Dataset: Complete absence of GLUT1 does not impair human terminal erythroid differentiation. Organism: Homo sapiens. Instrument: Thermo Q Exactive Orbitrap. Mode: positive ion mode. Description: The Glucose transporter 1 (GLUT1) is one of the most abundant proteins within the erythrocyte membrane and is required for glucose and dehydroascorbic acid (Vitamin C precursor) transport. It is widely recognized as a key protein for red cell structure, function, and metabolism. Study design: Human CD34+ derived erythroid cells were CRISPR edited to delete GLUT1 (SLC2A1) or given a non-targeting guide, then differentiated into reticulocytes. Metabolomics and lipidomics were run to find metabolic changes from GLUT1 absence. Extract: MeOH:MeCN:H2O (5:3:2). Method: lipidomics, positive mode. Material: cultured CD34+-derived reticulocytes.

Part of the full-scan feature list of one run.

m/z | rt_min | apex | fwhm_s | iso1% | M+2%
868.5518 | 0.62 | 6.9e4 | 5 | - | -
277.2159 | 0.62 | 3.9e4 | 14 | - | -
443.1180 | 0.64 | 1.7e5 | 4 | - | -
399.0887 | 0.64 | 1.5e5 | 4 | - | -
219.1742 | 0.64 | 1.4e5 | 4 | - | -
298.1873 | 0.64 | 1.3e5 | 12 | - | -
402.2487 | 0.64 | 1.3e5 | 4 | - | -
443.2254 | 0.64 | 1.3e5 | 4 | - | -
399.1441 | 0.64 | 1.2e5 | 6 | - | -
377.1993 | 0.64 | 1.2e5 | 6 | - | -
136.1210 | 0.64 | 1.1e5 | 4 | - | -
424.1111 | 0.64 | 1.1e5 | 4 | - | -
252.1630 | 0.64 | 9.2e4 | 24 | - | -
481.1461 | 0.64 | 9.0e4 | 5 | - | -
249.1848 | 0.64 | 9.0e4 | 14 | - | -
287.2442 | 0.64 | 7.4e4 | 28 | - | -
471.0244 | 0.64 | 7.1e4 | 4 | - | -
429.0397 | 0.64 | 6.7e4 | 5 | - | -
459.2003 | 0.64 | 5.6e4 | 5 | - | -
424.1940 | 0.64 | 5.0e4 | 4 | - | -
380.2560 | 0.64 | 3.8e4 | 16 | - | -
1176.2097 | 0.64 | 3.1e4 | 69 | - | -
986.2346 | 0.64 | 3.0e4 | 71 | - | -
263.1458 | 0.64 | 2.9e4 | 12 | - | -
585.1424 | 0.66 | 8.6e4 | 8 | - | -
219.1380 | 0.66 | 3.3e4 | 6 | - | -
451.2212 | 0.68 | 1.6e5 | 6 | - | -
510.2725 | 0.68 | 1.0e5 | 9 | - | -
453.3797 | 0.68 | 6.5e4 | 5 | - | -
509.2744 | 0.68 | 5.9e4 | 5 | - | -
452.2188 | 0.70 | 1.4e5 | 10 | - | -
389.2761 | 0.70 | 5.5e4 | 25 | - | -
312.9018 | 0.70 | 1.8e4 | 21 | - | -
453.1671 | 0.73 | 1.7e5 | 5 | - | -
415.2114 | 0.73 | 1.1e5 | 5 | - | -
146.1652 | 0.73 | 1.0e5 | 78 | - | -
433.0042 | 0.73 | 3.9e4 | 8 | - | -
241.0361 | 0.73 | 3.5e4 | 88 | - | -
362.9571 | 0.73 | 3.4e4 | 18 | - | -
144.9275 | 0.73 | 3.2e4 | 22 | - | -
260.9277 | 0.73 | 2.8e4 | 8 | - | -
536.3353 | 0.73 | 2.4e4 | 9 | - | -
220.9414 | 0.73 | 2.0e4 | 9 | - | -
211.1692 | 0.75 | 1.4e5 | 5 | - | -
297.1591 | 0.75 | 9.4e4 | 18 | - | -
188.1758 | 0.75 | 5.4e4 | 41 | - | -
296.9282 | 0.75 | 4.8e4 | 38 | - | -
280.9547 | 0.75 | 4.5e4 | 31 | - | -
233.1899 | 0.75 | 4.3e4 | 12 | - | -
379.9285 | 0.75 | 3.8e4 | 14 | - | -
160.9014 | 0.75 | 3.8e4 | 21 | - | -
200.0230 | 0.75 | 3.6e4 | 90 | - | -
378.9311 | 0.75 | 3.1e4 | 18 | - | -
313.8999 | 0.75 | 3.0e4 | 30 | - | -
240.9755 | 0.75 | 2.7e4 | 34 | - | -
278.9521 | 0.75 | 2.5e4 | 17 | - | -
546.9557 | 0.75 | 2.5e4 | 6 | - | -
185.0858 | 0.75 | 2.5e4 | 62 | - | -
413.2658 | 0.75 | 2.4e4 | 48 | - | -
261.1099 | 0.75 | 2.3e4 | 30 | - | -
426.9859 | 0.75 | 2.2e4 | 12 | - | -
308.9750 | 0.75 | 2.1e4 | 19 | - | -
184.1333 | 0.75 | 2.1e4 | 59 | - | -
268.9708 | 0.75 | 2.0e4 | 12 | - | -
278.9551 | 0.75 | 2.0e4 | 23 | - | -
304.9659 | 0.75 | 2.0e4 | 17 | - | -
173.0782 | 0.75 | 2.0e4 | 21 | - | -
268.0609 | 0.75 | 1.8e4 | 25 | - | -
174.1126 | 0.75 | 1.7e4 | 53 | - | -
219.1742 | 0.77 | 1.8e5 | 5 | - | -
205.1221 | 0.77 | 1.7e5 | 4 | - | -
358.2218 | 0.77 | 1.7e5 | 4 | - | -
442.3159 | 0.77 | 1.5e5 | 4 | - | -
140.0019 | 0.77 | 1.5e5 | 100 | - | -
501.2434 | 0.77 | 1.4e5 | 4 | - | -
417.2246 | 0.77 | 9.2e4 | 5 | - | -
262.9822 | 0.77 | 8.5e4 | 32 | - | -
433.1985 | 0.77 | 8.2e4 | 6 | - | -
319.2263 | 0.77 | 5.9e4 | 6 | - | -
142.0350 | 0.77 | 5.5e4 | 75 | - | -
136.0618 | 0.77 | 3.2e4 | 91 | - | -
1177.2102 | 0.77 | 3.0e4 | 79 | - | -
363.9545 | 0.77 | 2.8e4 | 21 | - | -
1119.2415 | 0.77 | 2.6e4 | 59 | - | -
376.9324 | 0.77 | 2.4e4 | 16 | - | -
186.1489 | 0.77 | 2.4e4 | 73 | - | -
184.0456 | 0.77 | 2.4e4 | 57 | - | -
1055.2972 | 0.77 | 2.4e4 | 52 | 85 | -
199.1330 | 0.77 | 2.0e4 | 61 | - | -
142.1227 | 0.77 | 1.8e4 | 43 | - | -
357.2784 | 0.79 | 1.6e5 | 5 | - | -
272.2583 | 0.79 | 5.0e4 | 4 | - | -
981.2782 | 0.79 | 3.3e4 | 109 | - | -
985.2348 | 0.79 | 3.3e4 | 90 | - | -
288.9922 | 0.79 | 2.5e4 | 17 | - | -
223.0967 | 0.83 | 6.7e4 | 5 | - | -
297.1696 | 0.83 | 4.0e4 | 4 | - | -
907.2596 | 0.85 | 2.4e4 | 59 | - | -
139.9147 | 0.88 | 2.0e4 | 51 | - | -
202.1439 | 0.88 | 1.6e4 | 20 | - | -
